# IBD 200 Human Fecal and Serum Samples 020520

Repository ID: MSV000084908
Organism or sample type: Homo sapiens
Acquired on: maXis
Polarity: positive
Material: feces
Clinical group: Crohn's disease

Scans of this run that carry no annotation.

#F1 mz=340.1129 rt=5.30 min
mz,intensity
165.098,5
207.064,100
208.064,11
210.077,6
229.048,20
269.047,5
275.129,12
285.111,13
303.126,19
315.084,6

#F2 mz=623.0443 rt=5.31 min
mz,intensity
331.954,11
393.969,16
413.977,11
415.972,12
455.985,21
475.993,20
477.989,34
540.006,100
541.002,8
558.017,26

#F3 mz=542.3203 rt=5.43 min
mz,intensity
162.112,16
227.143,26
235.147,18
236.091,20
317.224,28
318.234,16
335.237,100
336.238,23
353.246,38
488.279,18

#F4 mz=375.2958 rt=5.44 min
mz,intensity
107.084,34
119.085,38
145.100,65
159.115,36
185.132,34
213.163,52
227.178,33
239.180,59
254.203,42
355.262,100

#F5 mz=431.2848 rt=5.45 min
mz,intensity
119.084,6
121.099,5
159.117,6
235.095,5
355.255,13
393.216,5
411.211,6
429.260,100

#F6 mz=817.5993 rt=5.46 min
mz,intensity
237.115,4
337.254,8
353.252,9
355.263,100
356.271,14
357.272,7
371.260,14
373.273,100
374.276,37
391.283,6

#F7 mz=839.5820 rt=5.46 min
mz,intensity
311.146,4
374.279,4
429.263,31
430.266,11
431.277,100
432.283,37
449.287,4
839.573,10

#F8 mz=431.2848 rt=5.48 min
mz,intensity
107.051,14
161.131,18
348.060,13
393.210,18
429.262,100

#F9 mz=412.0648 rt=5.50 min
mz,intensity
287.079,10
311.061,9
312.071,25
313.078,27
330.062,8
331.069,20
332.073,16
333.084,38
392.051,100
393.054,24

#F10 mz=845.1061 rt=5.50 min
mz,intensity
412.057,34
413.058,7
430.263,6
431.276,73
432.281,20
434.039,100
435.044,23
436.043,7
450.011,5
486.030,6

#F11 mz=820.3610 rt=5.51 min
mz,intensity
355.263,23
356.268,6
371.259,3
373.274,8
412.057,100
413.060,17
414.058,3

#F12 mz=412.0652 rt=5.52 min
mz,intensity
267.072,10
287.077,10
311.062,9
312.070,26
313.077,30
331.069,19
332.074,22
333.084,39
392.051,100
393.056,19

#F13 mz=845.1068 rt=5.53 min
mz,intensity
158.969,5
357.159,5
391.014,6
412.053,10
431.278,78
432.281,13
434.040,100
435.041,26
436.046,9
450.005,5

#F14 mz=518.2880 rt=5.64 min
mz,intensity
395.224,18
396.229,15
413.242,29
414.238,20
431.246,100
432.253,15
449.256,51
450.262,11
467.267,38
468.272,11

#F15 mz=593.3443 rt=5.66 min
mz,intensity
80.948,5
124.072,5
180.030,3
180.101,100
181.105,11
303.168,33
304.173,7
343.162,13
344.168,4
468.242,5

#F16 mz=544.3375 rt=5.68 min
mz,intensity
199.148,17
213.163,21
227.144,25
227.179,27
236.089,34
319.244,24
337.252,72
338.256,20
490.295,100
491.297,28

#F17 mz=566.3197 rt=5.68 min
mz,intensity
137.056,25
343.136,26
492.303,25
530.281,32
532.267,28
548.291,100
549.292,27

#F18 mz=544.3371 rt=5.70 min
mz,intensity
159.115,24
199.148,23
213.163,32
227.142,35
236.091,47
319.242,45
337.252,100
338.257,26
490.295,97
491.297,43

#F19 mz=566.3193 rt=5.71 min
mz,intensity
527.292,12
530.279,15
531.286,13
548.296,100
549.297,45
564.292,28

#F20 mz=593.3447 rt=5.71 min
mz,intensity
124.074,5
180.101,100
181.105,17
303.169,55
304.171,10
343.163,8
344.172,6
468.248,6
469.249,4

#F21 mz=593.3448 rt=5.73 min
mz,intensity
124.074,8
180.101,100
181.104,13
303.170,66
304.171,13
343.163,14
344.173,8
468.248,9

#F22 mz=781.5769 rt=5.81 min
mz,intensity
159.118,8
337.254,7
355.262,49
356.264,8
373.277,8
374.275,8
391.285,100
392.287,20
413.272,4

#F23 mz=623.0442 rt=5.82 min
mz,intensity
331.954,11
393.968,20
413.977,16
415.972,12
455.987,18
475.995,24
477.991,43
540.006,100
541.009,11
558.016,29

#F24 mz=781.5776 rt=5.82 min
mz,intensity
247.169,9
337.251,16
338.260,7
355.263,100
356.267,26
357.269,8
373.275,25
374.281,11
391.284,92
392.284,14

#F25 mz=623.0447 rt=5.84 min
mz,intensity
351.957,9
393.971,21
413.977,12
415.972,16
455.987,17
475.995,19
477.988,38
540.006,100
541.010,13
558.018,31

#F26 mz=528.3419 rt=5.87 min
mz,intensity
135.116,37
136.039,33
161.132,46
175.148,39
177.128,54
201.163,42
236.091,69
339.267,66
492.313,100
493.315,40

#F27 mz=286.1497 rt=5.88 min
mz,intensity
115.054,78
122.097,6
135.043,54
143.049,37
144.051,9
171.043,34
173.057,6
201.054,100
202.056,11
206.131,7

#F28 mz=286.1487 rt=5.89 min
mz,intensity
115.054,100
135.044,79
143.048,64
144.052,13
159.043,19
171.044,30
172.048,8
173.058,18
201.054,100
202.058,22

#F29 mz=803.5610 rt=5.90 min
mz,intensity
413.266,100
414.268,34
415.280,12
416.283,4

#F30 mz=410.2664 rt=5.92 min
mz,intensity
139.005,35
163.079,43
251.092,48
325.140,32
337.256,64
351.141,32
355.262,100
373.274,59

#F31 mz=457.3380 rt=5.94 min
mz,intensity
399.224,3
413.266,100
414.269,41
415.270,6

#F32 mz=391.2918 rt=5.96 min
mz,intensity
105.069,26
145.101,100
147.116,28
149.131,33
159.115,31
199.147,35
213.164,29
215.178,25
309.257,75
355.263,28

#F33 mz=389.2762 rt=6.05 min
mz,intensity
105.069,21
119.085,19
145.101,47
147.116,100
159.116,24
197.131,22
199.147,26
213.164,30
307.243,23
325.252,61

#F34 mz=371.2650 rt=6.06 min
mz,intensity
105.069,28
119.085,27
133.101,17
145.101,60
147.117,100
161.131,29
199.145,32
211.146,21
213.163,19
325.249,29

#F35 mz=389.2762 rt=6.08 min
mz,intensity
105.069,26
119.084,24
133.100,24
145.100,48
147.116,100
159.116,25
199.147,33
211.148,20
213.164,34
325.254,54

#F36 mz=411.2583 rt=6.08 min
mz,intensity
119.085,100
123.078,32
149.130,30
209.078,24
254.203,24

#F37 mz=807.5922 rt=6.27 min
mz,intensity
251.126,7
374.903,3
415.281,100
416.282,24
433.292,11

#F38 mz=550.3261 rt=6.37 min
mz,intensity
221.116,44
279.024,40
288.914,49
291.158,51
495.214,44
532.305,100
533.310,81

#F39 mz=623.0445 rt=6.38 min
mz,intensity
331.952,7
393.972,15
413.977,11
415.973,15
455.987,23
475.996,16
477.987,31
540.006,100
541.011,9
558.016,25

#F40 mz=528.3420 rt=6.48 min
mz,intensity
147.116,17
161.133,19
175.147,17
218.081,17
236.092,30
321.256,26
339.267,54
384.217,16
492.310,100
493.317,29

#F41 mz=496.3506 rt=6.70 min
mz,intensity
86.096,8
90.974,6
104.106,24
123.043,10
166.062,5
184.073,100
185.077,11
217.121,5
226.951,6
496.345,17

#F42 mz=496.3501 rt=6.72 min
mz,intensity
86.095,7
104.107,21
121.062,6
124.999,10
137.055,5
184.074,100
185.078,11
197.078,5
253.139,5
313.273,14

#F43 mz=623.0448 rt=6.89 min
mz,intensity
331.954,7
393.970,16
413.976,14
415.973,10
455.988,15
475.994,18
477.990,43
540.006,100
541.011,9
558.016,34

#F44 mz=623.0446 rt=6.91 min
mz,intensity
331.954,7
393.972,14
413.973,10
415.973,13
455.990,15
475.993,12
477.989,35
540.005,100
541.007,12
558.016,31

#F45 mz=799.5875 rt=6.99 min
mz,intensity
337.249,7
353.245,6
355.262,100
356.265,33
357.268,6
373.273,13
374.273,8
709.517,6
727.526,8
745.541,5

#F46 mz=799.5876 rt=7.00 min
mz,intensity
337.252,5
355.263,100
356.268,30
357.277,3
373.273,15
374.277,4
727.528,4

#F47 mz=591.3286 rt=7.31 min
mz,intensity
124.075,11
128.956,11
180.104,41
181.105,15
273.158,8
301.156,100
302.156,44
303.168,46
304.176,13
466.230,16

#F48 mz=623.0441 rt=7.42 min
mz,intensity
331.955,9
393.970,16
413.975,9
415.973,11
455.987,17
475.993,18
477.988,32
540.005,100
541.008,8
558.017,29

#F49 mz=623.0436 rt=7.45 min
mz,intensity
331.956,12
393.969,17
413.975,13
415.974,15
455.984,15
475.994,17
477.991,29
540.006,100
541.014,9
558.018,33

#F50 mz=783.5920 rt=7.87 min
mz,intensity
123.041,6
337.250,8
355.263,100
356.265,28
357.279,35
358.279,7
373.277,10
374.272,8
729.554,9
747.562,5

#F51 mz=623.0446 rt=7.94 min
mz,intensity
331.953,10
393.971,18
413.973,10
415.971,14
455.989,16
457.984,7
475.991,21
477.991,31
540.008,100
558.019,34

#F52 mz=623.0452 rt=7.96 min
mz,intensity
331.956,12
393.971,19
413.977,9
415.973,11
455.985,15
475.992,19
477.987,40
540.007,100
541.013,9
558.013,31

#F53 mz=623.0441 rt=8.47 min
mz,intensity
331.954,11
393.970,19
413.975,9
415.973,9
455.989,16
475.993,16
477.990,32
540.006,100
541.006,10
558.015,29

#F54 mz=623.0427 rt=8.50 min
mz,intensity
331.954,8
393.971,16
413.980,11
415.969,10
455.985,16
475.993,19
477.989,34
540.006,100
541.012,15
558.014,33

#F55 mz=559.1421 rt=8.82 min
mz,intensity
80.948,38
107.085,39
123.039,53
137.057,38
175.030,33
179.105,46
184.889,100
209.078,48
226.952,40
235.096,52

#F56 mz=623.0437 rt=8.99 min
mz,intensity
331.954,16
393.970,19
413.977,11
415.970,11
455.989,17
475.996,24
477.990,47
540.006,100
541.010,14
558.015,46

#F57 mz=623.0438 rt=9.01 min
mz,intensity
331.957,12
393.969,19
413.979,12
415.974,13
455.989,14
475.993,18
477.990,35
540.008,100
541.011,10
558.017,30

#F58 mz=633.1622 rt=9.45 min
mz,intensity
123.042,50
158.963,100
193.085,70
197.078,80
226.953,93
271.119,57
277.146,52
295.157,64
311.146,50
335.217,53

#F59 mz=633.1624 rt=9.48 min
mz,intensity
123.041,100
184.889,42
294.858,45
322.886,34
349.195,35
394.889,39
487.428,40
515.448,33
631.484,54

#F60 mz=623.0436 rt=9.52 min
mz,intensity
289.943,8
393.971,15
413.978,9
415.974,13
455.988,22
475.993,15
477.989,37
540.006,100
541.012,11
558.019,30

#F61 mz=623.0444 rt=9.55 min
mz,intensity
331.951,12
393.969,24
413.980,16
415.971,15
455.987,21
475.995,16
477.992,37
540.008,100
541.006,12
558.019,27

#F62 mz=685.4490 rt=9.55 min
mz,intensity
121.062,51
123.040,100
179.068,65
209.077,49
216.923,67
226.952,58
237.109,73
253.102,73
295.142,60
683.581,54

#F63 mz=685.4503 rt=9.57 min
mz,intensity
123.042,100
181.084,71
184.889,48
196.107,32
200.954,40
237.114,35
251.132,40
295.152,64
323.148,32
683.371,31

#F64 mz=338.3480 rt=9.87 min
mz,intensity
69.070,73
81.070,50
83.085,100
93.069,65
95.086,66
97.064,66
97.101,88
107.085,44
111.080,43
121.101,64

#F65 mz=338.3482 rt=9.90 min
mz,intensity
69.070,68
81.070,46
83.085,100
93.069,46
95.085,54
97.064,43
97.101,67
100.075,45
121.101,44
135.116,44

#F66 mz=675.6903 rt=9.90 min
mz,intensity
97.101,5
111.116,4
149.132,4
268.263,4
303.307,11
321.314,23
322.317,5
338.341,100
339.345,21
340.351,4

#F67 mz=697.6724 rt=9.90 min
mz,intensity
123.040,4
137.057,4
181.082,5
209.078,5
226.952,10
237.109,8
293.135,3
323.147,4
360.322,100
361.328,30

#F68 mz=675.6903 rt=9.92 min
mz,intensity
83.085,7
111.116,6
114.091,6
200.953,6
212.202,6
226.218,7
303.304,12
321.315,30
338.342,100
339.344,33

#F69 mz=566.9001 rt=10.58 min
mz,intensity
90.975,8
123.042,8
158.966,11
197.080,8
200.951,10
226.950,100
237.109,10
295.112,8
337.166,7
362.916,9

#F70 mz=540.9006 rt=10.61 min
mz,intensity
123.042,16
177.088,11
181.081,15
193.084,13
200.953,100
209.080,14
237.108,20
336.928,19
538.267,12
539.284,23

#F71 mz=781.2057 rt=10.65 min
mz,intensity
123.042,33
137.056,18
195.099,15
200.953,22
226.953,100
243.943,18
298.970,19
325.159,17
336.926,28
779.405,14

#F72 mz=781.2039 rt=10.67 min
mz,intensity
200.949,14
209.079,13
216.924,10
226.951,31
237.114,9
243.938,8
265.109,13
335.188,8
362.927,9
781.193,100

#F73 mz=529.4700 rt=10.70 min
mz,intensity
90.977,57
123.043,42
158.965,75
181.085,55
195.096,27
197.074,37
200.951,81
216.925,32
226.948,100
527.440,57

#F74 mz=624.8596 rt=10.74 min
mz,intensity
158.963,4
216.922,6
226.950,7
475.995,3
477.991,8
540.008,15
558.014,5
622.029,100
623.029,18

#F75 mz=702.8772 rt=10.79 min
mz,intensity
132.987,9
158.964,30
200.950,13
218.916,10
226.951,100
269.142,10
311.140,10
362.927,14
699.568,10
699.625,11

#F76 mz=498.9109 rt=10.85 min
mz,intensity
90.976,94
123.041,42
158.964,100
181.084,15
209.077,13
226.951,58
235.128,17
237.108,11
251.124,12
252.872,12

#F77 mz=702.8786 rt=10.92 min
mz,intensity
90.975,10
123.044,8
137.057,7
181.082,9
200.952,13
216.924,7
226.951,100
227.951,7
254.105,7
362.930,16

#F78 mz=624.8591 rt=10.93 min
mz,intensity
123.040,3
158.964,4
216.924,8
226.952,6
475.992,5
477.989,4
540.008,12
622.030,100
623.034,14

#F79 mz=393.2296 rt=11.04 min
mz,intensity
83.059,19
90.976,100
123.043,34
193.084,19
221.117,21
235.132,18
333.173,19
335.146,18
335.181,17
391.208,24

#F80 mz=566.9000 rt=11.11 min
mz,intensity
90.977,20
121.059,8
123.043,8
158.964,40
226.952,100
251.124,7
265.104,8
282.286,8
310.320,7
311.312,7

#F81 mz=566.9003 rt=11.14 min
mz,intensity
158.963,10
181.081,5
226.951,100
227.952,5
294.941,6
299.304,6
310.309,5
362.925,17
430.919,6
565.291,6

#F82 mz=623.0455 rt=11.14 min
mz,intensity
90.975,17
158.961,22
216.923,62
226.951,51
290.934,16
393.971,15
455.984,14
477.987,25
540.011,100
558.018,21

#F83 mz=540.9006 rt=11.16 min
mz,intensity
123.040,18
181.079,9
200.952,100
216.922,8
295.115,6
336.927,15
365.191,6
404.911,7
538.264,7
539.276,20

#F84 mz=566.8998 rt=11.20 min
mz,intensity
83.059,6
90.976,43
123.041,16
158.963,48
209.081,8
226.950,100
282.282,21
295.152,8
310.311,11
327.336,7

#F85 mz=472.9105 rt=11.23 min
mz,intensity
123.041,26
135.012,8
181.084,8
193.085,9
200.951,100
211.096,8
237.110,11
367.188,8
471.222,14
471.329,12

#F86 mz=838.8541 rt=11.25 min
mz,intensity
197.081,9
209.114,8
226.951,100
237.114,10
251.107,7
294.936,8
336.929,8
362.925,46
430.913,50
498.904,16

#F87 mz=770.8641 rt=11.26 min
mz,intensity
158.965,12
181.081,11
195.093,8
200.952,16
226.951,100
251.124,8
294.940,10
295.156,10
362.925,25
430.913,14

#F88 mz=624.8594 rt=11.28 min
mz,intensity
158.964,8
200.952,4
216.923,8
226.953,8
475.990,3
477.990,4
540.004,13
558.023,6
622.030,100
623.032,21

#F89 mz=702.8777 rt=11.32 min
mz,intensity
123.041,10
158.962,18
226.950,100
294.945,18
362.929,70
430.913,63
498.900,9
566.890,9
671.391,14
699.352,13

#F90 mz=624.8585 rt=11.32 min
mz,intensity
90.978,5
158.965,6
216.923,7
226.951,11
475.995,4
477.995,4
540.006,10
558.016,4
622.031,100
623.032,12

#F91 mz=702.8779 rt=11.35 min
mz,intensity
123.039,7
158.968,6
200.954,7
226.951,100
294.939,11
362.924,36
430.912,38
498.897,8
700.618,7
701.338,11

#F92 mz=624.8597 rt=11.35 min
mz,intensity
123.040,4
158.964,5
216.921,5
226.952,17
477.985,4
540.008,17
541.012,3
622.030,100
623.033,22

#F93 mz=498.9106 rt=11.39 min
mz,intensity
90.976,16
123.043,8
137.057,4
158.964,37
162.997,5
181.083,4
226.950,100
237.110,6
253.108,6
497.238,9

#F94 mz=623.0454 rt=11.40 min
mz,intensity
193.086,15
200.950,18
216.924,44
226.950,100
237.109,12
284.990,18
295.152,15
352.894,27
420.879,13
621.309,22

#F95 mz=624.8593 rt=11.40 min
mz,intensity
158.965,4
216.922,4
226.952,7
540.006,11
622.029,100
623.033,16

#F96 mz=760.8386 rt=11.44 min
mz,intensity
158.963,22
216.924,33
218.916,17
226.950,100
336.929,11
352.892,21
362.925,18
420.884,19
430.909,11
488.874,12

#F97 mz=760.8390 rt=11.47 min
mz,intensity
181.084,12
200.949,15
216.924,33
218.918,13
226.951,100
294.937,12
336.925,17
352.894,17
362.926,19
420.884,13

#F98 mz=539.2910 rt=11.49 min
mz,intensity
80.948,9
123.042,13
181.081,12
197.077,11
200.951,100
237.110,11
256.265,15
277.144,13
295.149,14
311.295,10

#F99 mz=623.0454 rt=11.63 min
mz,intensity
158.964,43
200.954,22
216.924,46
226.952,100
237.112,18
373.958,12
413.973,12
477.990,31
540.004,55
558.020,37

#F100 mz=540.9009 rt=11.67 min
mz,intensity
64.979,10
123.041,13
132.987,14
163.072,8
181.086,9
193.084,11
195.101,8
200.952,100
223.094,8
256.263,11
